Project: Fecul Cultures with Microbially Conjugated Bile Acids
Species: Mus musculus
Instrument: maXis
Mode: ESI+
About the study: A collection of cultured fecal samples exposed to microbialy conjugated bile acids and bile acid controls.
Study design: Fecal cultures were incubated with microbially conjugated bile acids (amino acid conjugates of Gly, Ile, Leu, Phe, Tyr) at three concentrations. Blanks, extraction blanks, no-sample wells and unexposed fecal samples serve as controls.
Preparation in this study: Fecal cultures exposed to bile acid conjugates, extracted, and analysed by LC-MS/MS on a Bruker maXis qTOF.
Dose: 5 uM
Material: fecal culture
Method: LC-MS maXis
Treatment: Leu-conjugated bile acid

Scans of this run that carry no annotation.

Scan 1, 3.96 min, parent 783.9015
m/z 136.0768 (6)
m/z 167.0893 (6)
m/z 217.1013 (6)
m/z 217.1249 (8)
m/z 230.1201 (7)
m/z 235.1402 (11)
m/z 244.0901 (6)
m/z 244.1269 (100)
m/z 245.1276 (44)
m/z 263.1350 (36)
m/z 277.1229 (7)
m/z 333.1752 (6)
m/z 344.1927 (6)
m/z 360.1927 (15)
m/z 392.1594 (6)
m/z 393.2966 (6)
m/z 428.2030 (6)
m/z 430.2186 (9)
m/z 439.2889 (6)
m/z 476.1921 (10)
m/z 479.2886 (7)
m/z 507.2574 (8)
m/z 531.2740 (7)
m/z 548.2801 (8)
m/z 555.2315 (6)
m/z 599.1210 (6)
m/z 652.8299 (18)
m/z 653.3429 (6)
m/z 654.3394 (6)
m/z 661.3001 (7)
m/z 671.3748 (7)
m/z 691.6246 (6)
m/z 721.6668 (9)
m/z 776.5634 (7)
m/z 781.3954 (12)
m/z 782.3763 (8)

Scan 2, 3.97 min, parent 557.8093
m/z 86.0974 (5)
m/z 127.0847 (5)
m/z 136.0757 (12)
m/z 155.0814 (23)
m/z 169.1338 (6)
m/z 215.1387 (100)
m/z 216.1402 (6)
m/z 217.1353 (7)
m/z 218.1394 (6)
m/z 229.1546 (5)
m/z 230.1107 (9)
m/z 249.1577 (18)
m/z 250.1685 (8)
m/z 255.1336 (6)
m/z 258.1049 (15)
m/z 263.1497 (4)
m/z 272.1585 (66)
m/z 273.1610 (4)
m/z 277.1424 (4)
m/z 284.1214 (9)
m/z 292.1289 (8)
m/z 298.1768 (4)
m/z 310.2117 (9)
m/z 326.1696 (5)
m/z 367.2437 (5)
m/z 385.2433 (11)
m/z 386.2426 (4)
m/z 405.2115 (11)
m/z 421.1699 (6)
m/z 454.2295 (4)
m/z 502.2571 (5)
m/z 534.2580 (9)

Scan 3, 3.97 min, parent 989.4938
m/z 156.1527 (4)
m/z 212.1024 (14)
m/z 229.1539 (30)
m/z 236.1080 (5)
m/z 437.1714 (7)
m/z 440.2482 (100)
m/z 441.2495 (33)
m/z 442.2482 (4)
m/z 488.2452 (5)
m/z 522.2542 (5)
m/z 550.2556 (13)
m/z 551.2504 (7)
m/z 553.3342 (4)
m/z 618.2953 (4)
m/z 761.3399 (8)
m/z 982.0947 (4)
m/z 989.4949 (21)

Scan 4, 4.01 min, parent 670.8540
m/z 132.0999 (4)
m/z 136.0735 (14)
m/z 173.1259 (22)
m/z 201.1212 (55)
m/z 202.1231 (7)
m/z 217.1281 (11)
m/z 227.1023 (23)
m/z 235.1442 (11)
m/z 245.1227 (8)
m/z 255.1679 (10)
m/z 263.1349 (17)
m/z 270.1128 (6)
m/z 283.1430 (12)
m/z 284.1434 (6)
m/z 300.1868 (100)
m/z 301.1871 (12)
m/z 311.1324 (6)
m/z 319.1551 (4)
m/z 340.1810 (5)
m/z 358.1915 (79)
m/z 359.1966 (22)
m/z 409.1897 (5)
m/z 418.2360 (4)
m/z 435.2538 (13)
m/z 440.2213 (5)
m/z 463.2514 (12)
m/z 464.2477 (7)
m/z 502.2778 (5)
m/z 521.2591 (4)
m/z 634.3210 (24)
m/z 635.3369 (8)
m/z 668.3377 (4)
m/z 669.3380 (4)

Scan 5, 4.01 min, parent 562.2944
m/z 120.0811 (14)
m/z 129.1032 (5)
m/z 130.0493 (5)
m/z 136.0740 (6)
m/z 157.1306 (4)
m/z 166.0906 (7)
m/z 169.1342 (8)
m/z 173.1244 (5)
m/z 188.1046 (8)
m/z 197.1266 (5)
m/z 201.1088 (6)
m/z 204.0591 (4)
m/z 210.1761 (5)
m/z 211.0919 (5)
m/z 217.1285 (8)
m/z 227.1051 (7)
m/z 229.1559 (7)
m/z 233.1383 (4)
m/z 244.1383 (6)
m/z 245.1257 (9)
m/z 259.1321 (5)
m/z 263.1014 (7)
m/z 263.1403 (100)
m/z 264.1421 (19)
m/z 271.1468 (5)
m/z 323.1487 (4)
m/z 326.1700 (7)
m/z 332.1358 (4)
m/z 344.2091 (4)
m/z 373.2198 (8)
m/z 374.1709 (6)
m/z 381.1750 (4)
m/z 404.1910 (5)
m/z 430.1457 (4)
m/z 536.2798 (6)
m/z 537.2950 (5)

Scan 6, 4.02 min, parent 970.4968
m/z 147.0596 (8)
m/z 244.0904 (10)
m/z 256.0870 (11)
m/z 256.1395 (12)
m/z 260.1591 (9)
m/z 263.1413 (8)
m/z 284.1400 (12)
m/z 294.1627 (10)
m/z 323.1743 (12)
m/z 327.1999 (14)
m/z 328.2008 (11)
m/z 343.1602 (8)
m/z 353.2078 (7)
m/z 399.1609 (7)
m/z 399.1762 (9)
m/z 440.2428 (7)
m/z 468.2603 (17)
m/z 513.2031 (12)
m/z 527.2136 (8)
m/z 527.2736 (8)
m/z 562.2966 (9)
m/z 582.3325 (9)
m/z 610.3294 (18)
m/z 644.3025 (100)
m/z 645.3089 (25)
m/z 646.3003 (11)
m/z 725.3539 (27)
m/z 726.3539 (9)
m/z 758.3466 (18)
m/z 836.3992 (13)
m/z 853.4344 (17)
m/z 854.4155 (13)
m/z 855.4072 (9)
m/z 952.4797 (8)
m/z 953.4882 (10)
m/z 970.4998 (95)

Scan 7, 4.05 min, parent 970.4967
m/z 159.0904 (4)
m/z 256.1418 (6)
m/z 284.1378 (13)
m/z 327.2025 (12)
m/z 353.1801 (6)
m/z 398.1840 (6)
m/z 399.1666 (26)
m/z 400.1668 (5)
m/z 424.2531 (9)
m/z 513.2070 (12)
m/z 527.2266 (10)
m/z 528.2280 (5)
m/z 582.3376 (8)
m/z 610.3309 (11)
m/z 626.2919 (5)
m/z 627.2820 (7)
m/z 644.3037 (100)
m/z 645.3062 (34)
m/z 646.3063 (8)
m/z 725.3614 (16)
m/z 726.3660 (7)
m/z 758.3474 (19)
m/z 759.3503 (8)
m/z 853.4214 (9)
m/z 854.4266 (6)
m/z 953.4711 (4)
m/z 970.5007 (22)

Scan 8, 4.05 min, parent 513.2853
m/z 171.1471 (21)
m/z 199.1426 (7)
m/z 227.1026 (6)
m/z 245.1111 (100)
m/z 246.1133 (13)
m/z 342.1805 (9)
m/z 427.2641 (4)
m/z 455.2613 (18)
m/z 472.2882 (9)
m/z 486.2710 (6)

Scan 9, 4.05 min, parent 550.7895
m/z 136.0747 (7)
m/z 137.0736 (4)
m/z 143.1180 (4)
m/z 155.0787 (4)
m/z 182.1368 (4)
m/z 183.1483 (5)
m/z 184.1050 (4)
m/z 198.1266 (5)
m/z 213.0849 (16)
m/z 217.1280 (14)
m/z 221.0867 (5)
m/z 229.1387 (5)
m/z 230.1111 (100)
m/z 231.1132 (8)
m/z 235.1426 (14)
m/z 245.1334 (16)
m/z 252.0853 (4)
m/z 263.1374 (20)
m/z 303.2114 (4)
m/z 337.2214 (23)
m/z 338.2235 (6)
m/z 339.2361 (5)
m/z 360.1908 (5)
m/z 365.2163 (16)
m/z 399.2024 (5)
m/z 442.2883 (4)
m/z 507.2472 (6)
m/z 518.7363 (5)

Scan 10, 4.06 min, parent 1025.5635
m/z 104.0480 (4)
m/z 277.1548 (6)
m/z 297.1957 (5)
m/z 322.1667 (4)
m/z 342.1699 (8)
m/z 373.1692 (12)
m/z 440.2520 (5)
m/z 455.2614 (7)
m/z 467.2679 (4)
m/z 487.2815 (4)
m/z 547.2803 (4)
m/z 583.3311 (15)
m/z 584.3256 (17)
m/z 612.2830 (4)
m/z 641.3754 (5)
m/z 653.3967 (15)
m/z 654.4053 (10)
m/z 781.4618 (45)
m/z 782.4539 (16)
m/z 783.4711 (8)
m/z 797.8856 (6)
m/z 807.2991 (5)
m/z 827.4287 (100)
m/z 828.4330 (24)
m/z 829.4393 (16)
m/z 830.4311 (6)
m/z 837.4243 (5)
m/z 877.3028 (5)
m/z 885.7520 (5)
m/z 968.5469 (5)
m/z 1000.4707 (4)
m/z 1025.5641 (83)

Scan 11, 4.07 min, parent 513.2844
m/z 120.0812 (8)
m/z 148.0584 (5)
m/z 171.1478 (21)
m/z 172.1492 (5)
m/z 199.1410 (14)
m/z 200.1431 (4)
m/z 209.0916 (4)
m/z 217.1321 (7)
m/z 227.1018 (5)
m/z 245.1107 (100)
m/z 246.1146 (10)
m/z 342.1764 (15)
m/z 343.1825 (5)
m/z 427.2669 (7)
m/z 455.2629 (18)
m/z 456.2629 (9)
m/z 472.2905 (14)

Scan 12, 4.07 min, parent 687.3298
m/z 212.1026 (13)
m/z 213.1201 (5)
m/z 217.0814 (13)
m/z 229.1538 (100)
m/z 230.1568 (12)
m/z 288.1211 (9)
m/z 343.2000 (5)
m/z 440.2496 (45)
m/z 441.2552 (6)
m/z 553.3346 (5)

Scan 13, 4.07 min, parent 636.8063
m/z 159.0747 (7)
m/z 167.0792 (6)
m/z 212.0998 (12)
m/z 229.1529 (100)
m/z 230.1574 (10)
m/z 440.2466 (23)
m/z 441.2533 (9)
m/z 500.2144 (5)
m/z 534.2164 (8)

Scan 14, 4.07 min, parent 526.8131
m/z 171.1101 (5)
m/z 187.1055 (26)
m/z 215.1005 (7)
m/z 229.1522 (100)
m/z 230.1542 (19)
m/z 251.1530 (4)
m/z 526.8125 (5)

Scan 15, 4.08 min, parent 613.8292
m/z 86.0965 (5)
m/z 102.0565 (6)
m/z 136.0734 (21)
m/z 147.0735 (6)
m/z 156.0767 (6)
m/z 169.1325 (10)
m/z 173.1264 (37)
m/z 183.1510 (5)
m/z 185.0923 (5)
m/z 201.1213 (100)
m/z 202.1254 (17)
m/z 217.1294 (24)
m/z 218.1295 (5)
m/z 226.1506 (6)
m/z 229.1539 (6)
m/z 235.1414 (7)
m/z 245.1252 (27)
m/z 251.1566 (4)
m/z 261.1194 (5)
m/z 263.1374 (16)
m/z 285.1832 (4)
m/z 300.1898 (67)
m/z 301.1976 (10)
m/z 337.2183 (5)
m/z 365.2237 (9)
m/z 366.2163 (9)
m/z 382.7183 (5)
m/z 386.2328 (5)
m/z 404.1905 (4)
m/z 423.2334 (7)
m/z 464.2438 (7)
m/z 481.0904 (4)
m/z 520.2849 (51)
m/z 521.2853 (5)
m/z 570.1191 (6)
m/z 609.3310 (6)

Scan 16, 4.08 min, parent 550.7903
m/z 86.0945 (6)
m/z 102.0549 (5)
m/z 110.0703 (4)
m/z 115.0686 (4)
m/z 136.0734 (7)
m/z 169.0572 (4)
m/z 169.1351 (5)
m/z 173.1245 (7)
m/z 181.0606 (5)
m/z 183.1497 (11)
m/z 192.0417 (5)
m/z 197.0299 (4)
m/z 201.1219 (10)
m/z 213.0868 (24)
m/z 217.1310 (15)
m/z 230.1135 (100)
m/z 231.1172 (9)
m/z 235.1407 (15)
m/z 236.1454 (5)
m/z 245.1237 (21)
m/z 252.1309 (9)
m/z 261.1191 (5)
m/z 261.1552 (6)
m/z 263.1362 (19)
m/z 277.1364 (5)
m/z 284.1571 (5)
m/z 329.1274 (5)
m/z 337.2225 (32)
m/z 365.2222 (15)
m/z 366.2056 (5)
m/z 369.2111 (4)
m/z 440.2422 (5)
m/z 476.2335 (4)
m/z 496.2611 (5)
m/z 514.2357 (5)
m/z 545.1713 (5)

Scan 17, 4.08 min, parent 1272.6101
m/z 167.0824 (5)
m/z 204.0843 (5)
m/z 213.0867 (5)
m/z 228.8392 (6)
m/z 229.1476 (15)
m/z 341.1202 (6)
m/z 423.1998 (6)
m/z 440.2464 (78)
m/z 441.2489 (17)
m/z 442.2481 (5)
m/z 553.3287 (8)
m/z 554.3133 (7)
m/z 815.3506 (6)
m/z 833.3719 (32)
m/z 834.3533 (12)
m/z 969.9430 (7)
m/z 1045.4592 (7)
m/z 1177.1908 (6)
m/z 1272.6163 (100)

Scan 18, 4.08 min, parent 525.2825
m/z 171.1091 (6)
m/z 187.1058 (19)
m/z 215.1027 (5)
m/z 229.1520 (100)
m/z 230.1552 (12)
m/z 441.7622 (5)

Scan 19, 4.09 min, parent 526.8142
m/z 171.1127 (4)
m/z 187.1068 (6)
m/z 229.1526 (100)
m/z 230.1559 (13)

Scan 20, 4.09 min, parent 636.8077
m/z 159.0743 (7)
m/z 166.0522 (7)
m/z 184.1110 (4)
m/z 185.0928 (6)
m/z 212.1015 (11)
m/z 229.1532 (100)
m/z 230.1572 (13)
m/z 265.1183 (4)
m/z 440.2478 (20)
m/z 441.2492 (8)
m/z 491.2147 (7)
m/z 500.2206 (4)
m/z 534.2205 (7)

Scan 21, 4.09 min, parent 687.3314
m/z 212.1019 (16)
m/z 213.1194 (5)
m/z 217.0777 (7)
m/z 229.1520 (100)
m/z 230.1521 (7)
m/z 288.1155 (11)
m/z 343.2029 (4)
m/z 440.2515 (34)
m/z 441.2536 (11)
m/z 534.2147 (5)
m/z 647.3008 (5)

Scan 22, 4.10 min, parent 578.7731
m/z 129.0992 (6)
m/z 136.0730 (5)
m/z 201.1214 (6)
m/z 227.0945 (4)
m/z 229.1556 (12)
m/z 233.1230 (8)
m/z 261.1180 (6)
m/z 279.1316 (100)
m/z 280.1379 (7)
m/z 281.1336 (8)
m/z 357.1441 (13)
m/z 375.1887 (4)
m/z 389.2103 (4)
m/z 476.2225 (4)
m/z 488.1867 (7)
m/z 504.2121 (8)
m/z 539.2531 (5)
m/z 540.2578 (5)

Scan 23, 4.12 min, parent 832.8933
m/z 184.1063 (4)
m/z 212.1004 (13)
m/z 229.1513 (97)
m/z 230.1557 (19)
m/z 292.1284 (6)
m/z 343.1970 (5)
m/z 358.1868 (5)
m/z 423.2260 (8)
m/z 440.2459 (100)
m/z 441.2515 (21)
m/z 579.2430 (11)
m/z 580.2504 (6)
m/z 647.3038 (4)
m/z 755.3932 (5)

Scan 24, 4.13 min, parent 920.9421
m/z 187.1037 (9)
m/z 195.1152 (10)
m/z 212.0987 (29)
m/z 214.1632 (13)
m/z 217.1175 (10)
m/z 227.1297 (13)
m/z 227.1718 (8)
m/z 229.1526 (75)
m/z 230.1132 (9)
m/z 230.1510 (9)
m/z 287.1252 (8)
m/z 312.1949 (10)
m/z 365.1790 (10)
m/z 372.1817 (9)
m/z 423.2234 (10)
m/z 440.2477 (100)
m/z 441.2406 (16)
m/z 450.2008 (18)
m/z 451.1987 (12)
m/z 527.2794 (13)
m/z 551.2338 (9)
m/z 640.3730 (47)
m/z 641.3740 (13)
m/z 688.2907 (8)
m/z 706.0611 (8)
m/z 709.3141 (10)
m/z 719.3148 (11)
m/z 737.3074 (33)
m/z 738.3118 (35)
m/z 771.2303 (8)
m/z 787.3480 (14)
m/z 788.3810 (15)
m/z 801.3942 (8)
m/z 860.3314 (10)
m/z 912.4425 (8)
m/z 918.4706 (71)

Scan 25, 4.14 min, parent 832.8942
m/z 212.1024 (23)
m/z 229.1533 (96)
m/z 230.1566 (8)
m/z 292.1255 (4)
m/z 343.1967 (6)
m/z 440.2500 (100)
m/z 441.2518 (24)
m/z 442.2462 (5)
m/z 579.2404 (16)
m/z 755.3923 (7)

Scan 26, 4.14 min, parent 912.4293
m/z 212.1016 (8)
m/z 229.1533 (100)
m/z 230.1573 (6)
m/z 287.1325 (14)
m/z 343.1973 (7)
m/z 440.2519 (84)
m/z 441.2473 (29)
m/z 450.2051 (9)
m/z 540.2464 (4)
m/z 551.2432 (15)
m/z 552.2628 (6)
m/z 553.3284 (8)
m/z 647.3013 (4)
m/z 666.2808 (11)
m/z 667.2689 (10)
m/z 719.2947 (8)
m/z 719.3331 (6)
m/z 720.3083 (9)
m/z 737.3176 (33)
m/z 738.3093 (22)
m/z 739.3120 (8)
m/z 755.3931 (9)
m/z 756.3835 (4)
m/z 912.4230 (9)

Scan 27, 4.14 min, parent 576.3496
m/z 136.0748 (4)
m/z 169.1354 (4)
m/z 185.1642 (61)
m/z 186.1655 (11)
m/z 213.1581 (29)
m/z 229.0917 (4)
m/z 229.1532 (100)
m/z 230.1545 (9)
m/z 254.1422 (4)
m/z 270.1808 (6)
m/z 279.1334 (26)

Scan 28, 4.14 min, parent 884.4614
m/z 201.1215 (29)
m/z 211.1480 (6)
m/z 217.1229 (9)
m/z 229.1538 (26)
m/z 230.1071 (8)
m/z 230.1510 (8)
m/z 242.1439 (7)
m/z 244.1275 (100)
m/z 245.1302 (37)
m/z 300.1889 (73)
m/z 301.1989 (13)
m/z 302.2018 (9)
m/z 354.2116 (6)
m/z 357.2117 (7)
m/z 358.2264 (5)
m/z 417.2167 (8)
m/z 435.2585 (15)
m/z 440.2505 (19)
m/z 441.2449 (9)
m/z 446.9282 (8)
m/z 463.2509 (66)
m/z 464.2523 (18)
m/z 495.2229 (7)
m/z 497.2702 (6)
m/z 537.2265 (7)
m/z 579.2544 (10)
m/z 709.3790 (6)
m/z 734.3753 (5)
m/z 735.3755 (8)
m/z 756.3990 (6)
m/z 791.3694 (8)
m/z 810.3720 (7)
m/z 873.9650 (6)
m/z 882.3301 (8)
m/z 882.8942 (9)
m/z 884.4606 (47)

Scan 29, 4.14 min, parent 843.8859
m/z 212.1027 (15)
m/z 229.1545 (75)
m/z 230.1607 (10)
m/z 231.1652 (5)
m/z 244.1266 (5)
m/z 264.1295 (4)
m/z 292.1260 (6)
m/z 423.2296 (4)
m/z 440.2491 (100)
m/z 441.2530 (21)
m/z 442.2657 (4)
m/z 462.2382 (6)
m/z 508.1982 (11)
m/z 553.3243 (6)
m/z 579.2411 (8)
m/z 580.2368 (8)
m/z 755.3768 (6)
m/z 756.3951 (5)
m/z 833.8939 (5)
m/z 843.8824 (11)

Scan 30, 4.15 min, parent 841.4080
m/z 212.1031 (15)
m/z 229.1531 (100)
m/z 230.1578 (9)
m/z 244.1301 (10)
m/z 292.1392 (4)
m/z 341.1787 (5)
m/z 393.1800 (6)
m/z 440.2481 (80)
m/z 441.2538 (16)
m/z 561.2423 (5)
m/z 579.2476 (14)
m/z 580.2250 (5)
m/z 755.4036 (5)
